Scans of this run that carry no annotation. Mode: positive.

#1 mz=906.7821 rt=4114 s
286.977 48
551.569 71
552.551 38
573.606 147
574.534 147
576.642 44
577.554 91
578.556 81
579.590 72
599.599 42
600.585 161
603.597 38
604.589 162
605.566 585
606.570 661
607.637 520
609.683 37
621.569 86
622.548 124
623.499 274
624.575 180
625.576 310
627.718 34
628.618 120
646.579 45
647.680 90
649.546 999
650.540 828
651.544 63
654.702 36
678.577 75
847.748 66
872.008 45
888.734 30
889.900 389
896.526 45

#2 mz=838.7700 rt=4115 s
524.486 38
525.568 35
536.508 55
537.505 186
538.515 345
539.529 358
549.493 42
550.525 168
551.539 284
552.534 351
553.540 373
563.549 237
564.544 769
565.538 999
566.557 105
567.556 110
577.555 55
578.557 211
579.551 293
592.563 112
593.563 155
653.579 176
779.677 35
821.777 176

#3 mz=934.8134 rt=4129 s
283.031 145
286.906 63
311.299 56
549.618 35
587.541 41
589.521 718
603.582 43
604.702 58
605.729 67
606.646 48
611.678 52
624.643 98
625.532 100
626.628 157
627.744 37
629.668 45
630.658 157
635.051 38
635.660 189
648.341 77
649.615 147
650.648 133
651.492 456
652.545 543
653.596 128
654.684 34
673.556 39
674.626 301
675.591 221
676.620 38
677.581 80
678.592 57
798.897 40
899.748 62
917.129 79
917.825 999

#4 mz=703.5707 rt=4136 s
184.009 999
339.264 32
364.213 110
365.208 120
685.585 207

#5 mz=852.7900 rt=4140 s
524.494 37
550.530 85
551.553 259
552.545 543
553.538 464
577.574 298
578.552 998
579.543 999
606.573 77
607.576 89
834.743 42
835.803 135

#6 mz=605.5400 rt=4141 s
135.033 89
137.073 51
149.069 69
150.077 31
151.147 50
153.060 37
163.104 57
165.099 63
177.090 32
239.200 31
247.191 219
248.205 106
249.231 68
265.216 999
266.209 482
267.227 345
293.230 122
303.272 32
321.204 220
322.239 122
323.287 70
339.253 79
340.326 85
341.291 154
349.306 33
530.552 109
531.519 202
549.586 51

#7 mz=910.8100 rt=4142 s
282.977 248
287.263 76
288.224 33
295.259 40
313.204 261
314.280 114
341.270 72
369.292 101
370.289 95
385.448 30
552.595 38
563.675 64
564.579 171
565.653 114
579.561 313
580.560 622
606.653 85
625.543 315
626.543 705
627.566 208
628.570 206
649.523 207
650.561 999
651.627 132
652.705 35
653.681 216
654.578 524
668.556 31
670.658 47
672.668 30
892.780 446
893.848 273
910.814 961

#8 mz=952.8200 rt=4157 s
313.227 61
579.548 72
605.569 999
606.523 33
631.594 39
633.643 39
651.562 240
653.583 219
679.641 53
917.943 32
935.838 754

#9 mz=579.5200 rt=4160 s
123.053 119
135.073 63
136.079 46
137.043 141
139.111 40
149.123 58
151.103 118
165.138 94
221.160 97
237.248 44
239.181 999
240.190 358
241.179 140
247.194 126
248.192 148
249.242 197
265.221 418
266.239 522
267.212 686
268.321 38
297.312 49
313.311 87
314.247 131
315.354 77
321.305 66
322.332 133
323.295 136
342.360 52
505.549 144
523.584 46
561.573 77
571.139 110

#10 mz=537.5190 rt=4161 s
113.125 33
123.120 36
155.137 108
169.170 106
225.212 244
253.267 40
263.270 155
281.220 775
282.180 222
283.173 32
297.311 166
299.135 41
504.233 264
505.099 96
519.580 235
520.215 999
521.135 357
528.907 41

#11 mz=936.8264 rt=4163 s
283.054 126
313.329 86
314.212 38
579.577 46
589.643 547
590.703 30
591.588 235
605.521 35
606.667 90
612.449 33
623.586 65
628.826 37
630.540 36
632.629 40
635.557 41
637.600 95
639.613 41
650.667 32
651.697 198
652.662 264
653.550 100
654.633 256
655.557 68
675.598 61
676.607 338
677.689 101
680.758 44
843.095 31
901.997 38
918.984 173
919.830 999

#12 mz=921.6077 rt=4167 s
119.972 255
166.047 301
168.897 291
178.024 319
215.272 357
262.087 268
281.955 353
282.285 297
344.342 266
350.974 299
399.796 287
471.423 274
498.947 424
521.730 365
603.526 568
617.550 999
639.526 922
647.812 395
757.622 359
799.364 322
898.331 400

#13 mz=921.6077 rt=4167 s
339.929 84
529.585 724
547.579 999
611.565 50
617.645 35
625.565 247
639.520 411
653.602 46
904.476 93

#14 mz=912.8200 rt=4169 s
283.042 235
284.181 50
289.348 53
552.649 50
553.571 79
554.644 127
563.493 89
564.655 79
565.573 147
572.636 82
578.692 48
585.589 88
591.602 94
592.613 61
600.598 49
602.526 50
605.649 120
606.605 186
612.674 74
627.570 477
628.545 999
629.562 152
630.646 266
631.603 148
639.604 79
644.597 65
650.663 58
651.537 93
652.556 696
653.611 99
655.964 129
656.739 205
800.804 94
814.707 107
894.879 829
895.911 953

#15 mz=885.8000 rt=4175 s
537.553 201
538.556 336
564.557 55
601.539 67
603.650 38
611.590 70
612.590 183
625.555 51
626.557 67
628.627 34
629.647 44
867.853 69
868.802 999
869.519 30

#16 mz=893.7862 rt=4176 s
295.194 31
313.242 167
369.271 50
563.566 999
577.523 39
578.568 52
579.532 90
580.564 64
591.576 74
592.574 114
593.575 202
594.574 162
605.575 64
606.646 63
607.601 36
608.680 33
611.548 469
618.653 31
619.595 75
620.593 67
637.583 61
639.666 33
651.577 236
653.574 157
875.813 95
876.848 103

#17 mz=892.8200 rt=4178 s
563.528 43
564.532 66
565.544 61
577.574 133
578.558 394
579.549 412
589.548 60
590.567 214
591.567 479
592.562 933
593.569 999
603.568 57
604.563 246
605.578 338
606.581 188
607.576 226
617.579 71
618.604 270
619.583 341
621.599 33
875.777 471

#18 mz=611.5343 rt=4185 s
141.131 62
155.102 141
169.047 120
171.065 81
183.224 85
185.056 58
199.172 66
213.193 109
215.182 63
225.147 385
227.159 92
253.172 48
263.225 169
267.233 54
269.202 62
281.190 694
283.182 58
295.203 999
297.274 81
299.243 63
307.380 155
313.228 220
325.383 114
329.269 62
343.257 79
351.235 149
355.063 474
356.040 614
357.107 276
369.254 798
371.264 438
372.025 76
555.398 55
578.290 49
593.637 297
594.648 48

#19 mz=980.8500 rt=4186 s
577.588 32
605.543 160
625.521 45
631.582 101
633.583 111
634.606 151
635.598 145
653.550 115
659.619 93
679.591 173
681.593 192
707.690 73
945.910 59
963.862 999

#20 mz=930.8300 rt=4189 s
580.559 41
581.563 37
603.572 652
606.591 35
607.655 32
628.586 52
629.580 62
631.597 999
632.359 44
656.677 31
657.595 49
895.830 41
913.863 585
930.819 68

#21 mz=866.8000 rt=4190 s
537.531 31
538.571 30
551.537 89
552.536 222
553.553 228
563.498 86
564.533 308
565.535 427
566.555 539
567.563 577
577.565 131
578.568 507
579.563 598
580.569 114
581.571 141
591.545 195
592.554 805
593.561 999
606.582 95
607.569 130
621.601 38
849.820 235
866.805 331

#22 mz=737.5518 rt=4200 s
184.126 233
185.067 262
186.102 100
211.025 46
263.207 999
277.133 47
303.123 43
337.182 53
369.249 69
439.407 45
455.470 71
464.461 51
474.373 52
475.376 150
511.449 55
517.501 44
519.357 95
565.437 59
583.512 57
591.741 76
597.521 48
601.548 146
608.528 46
613.561 456
615.912 66
625.602 94
639.655 132
656.267 51
663.534 278
679.145 86
681.519 94
705.400 54
707.555 49
719.748 390
720.565 127
729.057 76

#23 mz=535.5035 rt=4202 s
121.034 122
127.089 67
135.075 181
137.043 92
141.161 128
149.148 110
151.130 100
155.180 163
163.159 89
165.145 73
169.158 123
177.125 102
191.085 71
205.168 83
211.169 65
219.148 178
225.224 218
237.186 234
253.249 70
255.279 78
261.234 71
263.303 216
269.202 106
279.276 154
281.166 902
289.260 391
295.326 193
299.238 91
307.266 837
475.211 75
503.078 398
517.338 160
518.201 133
519.139 999
527.014 211
535.500 415

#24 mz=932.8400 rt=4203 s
603.592 163
604.595 559
605.593 577
631.627 232
632.616 887
633.602 999
634.317 49
661.651 36
897.946 30
915.880 562

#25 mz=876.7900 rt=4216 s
575.526 131
577.535 999
579.530 105
603.560 427
605.564 75
607.561 34
859.779 152

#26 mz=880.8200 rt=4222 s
551.545 74
552.562 197
553.552 204
577.581 206
578.575 739
579.565 905
580.572 504
581.591 564
605.593 203
606.607 806
607.584 999
635.625 37
863.825 196

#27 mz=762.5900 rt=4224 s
184.016 999
185.004 232
186.018 80
378.286 33
577.536 159

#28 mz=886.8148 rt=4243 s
282.949 116
537.537 395
600.513 78
601.517 158
602.549 107
603.548 114
604.549 66
605.650 57
613.572 239
626.539 38
627.567 129
628.564 89
629.593 158
630.568 57
869.804 999
886.810 553

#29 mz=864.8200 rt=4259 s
551.610 129
563.530 542
564.545 246
565.554 849
577.526 626
578.508 58
579.560 342
590.585 196
591.576 999
592.645 65
593.614 84
605.573 95
607.654 30
733.653 36
846.484 52
847.775 496

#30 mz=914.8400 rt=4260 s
233.192 55
283.075 227
284.039 136
289.218 104
345.330 91
565.460 181
566.674 207
567.550 85
586.668 68
587.614 211
591.590 72
593.656 49
608.723 176
612.658 79
613.614 134
615.740 145
617.698 55
627.769 92
629.592 211
630.650 352
631.485 336
632.630 84
633.668 65
640.724 55
641.619 83
653.839 109
654.656 249
658.602 125
659.639 145
672.654 52
830.301 47
858.888 53
877.940 48
880.007 97
896.858 387
897.859 999

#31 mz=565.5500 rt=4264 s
113.062 97
123.138 114
127.136 161
137.117 88
141.154 269
149.118 65
151.167 86
155.092 323
165.205 72
169.083 324
179.180 52
183.226 179
207.192 60
211.205 47
225.178 248
239.299 282
253.246 428
267.310 88
281.209 893
282.206 172
285.299 57
289.277 74
290.286 159
291.344 310
297.243 273
299.369 76
307.270 75
308.263 384
309.367 999
310.351 40
325.336 231
327.376 61
341.365 60
353.380 68
547.568 105
548.442 97

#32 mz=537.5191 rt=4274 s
113.076 88
123.092 53
125.121 33
127.082 94
137.152 46
141.073 151
151.051 38
155.120 219
169.130 172
183.142 128
225.214 389
239.217 156
257.200 51
263.266 230
281.210 999
282.100 62
297.236 229
309.307 58
504.142 134
505.164 46
518.717 41
520.083 516
521.118 126

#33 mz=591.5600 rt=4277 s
123.107 22
135.089 25
137.045 21
141.176 25
149.125 26
151.133 40
155.156 30
163.140 27
169.173 21
183.147 42
205.157 22
233.153 22
239.124 41
247.192 47
251.230 55
253.190 142
265.280 169
267.291 46
279.203 105
281.203 39
289.314 62
291.310 54
307.354 102
308.315 34
309.362 125
317.361 24
321.264 33
323.304 49
327.250 31
335.401 80
341.323 28
517.525 38
535.448 35
573.501 47
574.482 140
591.559 999

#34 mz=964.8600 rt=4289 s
597.553 110
598.494 110
599.581 52
600.547 133
619.678 999
625.590 182
626.563 243
627.664 129
628.650 109
636.686 37
637.693 51
653.599 85
654.589 183
655.609 59
656.684 53
659.696 55
660.605 77
663.785 43
665.750 45
679.569 137
680.841 171
681.770 283
682.647 905
683.633 58
684.674 104
691.644 89
707.689 138
708.717 223
709.795 102
710.649 131
737.005 33
929.846 40
946.882 62
947.876 730

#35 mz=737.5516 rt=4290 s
154.970 126
184.075 237
185.048 310
186.060 120
263.279 999
265.115 94
301.215 131
339.392 106
455.409 73
457.415 79
475.332 214
495.498 69
500.428 68
509.586 75
519.313 110
551.264 88
552.638 82
583.665 148
591.654 177
596.316 146
601.689 198
602.600 72
613.638 295
639.685 93
649.610 76
663.605 456
664.624 236
677.644 126
694.621 125
695.595 71
701.847 131
702.646 92
704.646 72
719.338 347
719.982 161
720.610 181

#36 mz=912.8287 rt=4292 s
282.953 352
284.039 107
545.511 54
546.364 59
565.641 172
573.570 175
574.580 232
579.719 45
580.650 50
599.603 37
600.663 93
601.540 171
602.611 215
606.788 59
611.603 40
613.052 46
627.638 421
628.583 917
629.437 186
630.664 358
631.516 111
633.613 43
634.642 115
639.669 73
650.789 85
651.633 188
652.628 999
653.632 112
655.612 262
656.680 721
657.649 78
670.701 57
684.642 211
822.657 38
894.897 155
895.839 384

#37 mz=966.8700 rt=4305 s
619.726 228
620.743 69
621.678 80
625.664 30
635.706 40
636.740 79
650.622 32
667.637 54
682.700 32
693.737 54
881.617 44
949.856 999
950.635 42

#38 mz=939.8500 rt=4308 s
243.193 53
282.959 58
341.287 64
550.685 50
592.409 88
593.664 476
594.630 999
598.501 52
600.578 75
601.720 76
603.520 56
606.537 78
607.644 77
626.572 94
627.614 196
628.625 212
629.537 71
631.521 67
633.586 53
635.624 155
638.748 112
654.610 438
655.619 460
656.662 229
657.674 315
658.632 54
666.715 150
678.995 100
679.656 221
681.653 53
682.720 72
683.781 158
854.763 60
881.939 71
921.777 263
922.823 967

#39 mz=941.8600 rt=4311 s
315.284 25
378.346 15
489.459 25
527.606 25
533.668 16
547.524 18
573.616 44
589.473 18
592.656 20
593.828 39
594.674 41
596.594 14
601.607 84
604.699 21
609.651 46
611.484 29
613.612 18
629.650 37
636.009 22
640.463 20
641.669 34
642.918 19
657.808 94
659.623 88
679.765 14
685.897 146
698.943 29
810.837 28
856.558 23
859.667 15
881.739 57
905.396 21
923.798 149
924.918 218
925.770 29
941.848 999

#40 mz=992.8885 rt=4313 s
393.419 32
611.607 49
613.697 34
624.646 30
625.575 32
635.841 42
645.673 227
647.693 33
652.606 46
662.113 33
662.865 51
663.771 48
693.766 37
705.530 43
710.255 33
738.842 42
856.646 70
907.599 32
975.138 134
975.983 999

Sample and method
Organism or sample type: Homo sapiens
Acquired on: LTQ Orbitrap Velos
Preparation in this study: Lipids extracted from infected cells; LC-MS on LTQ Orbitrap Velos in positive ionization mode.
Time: 0 h post-infection
Material: cells
Treatment: icSARS-CoV delta ORF6 mutant infection
Dose: MOI 5
Strain: 2B4
Method: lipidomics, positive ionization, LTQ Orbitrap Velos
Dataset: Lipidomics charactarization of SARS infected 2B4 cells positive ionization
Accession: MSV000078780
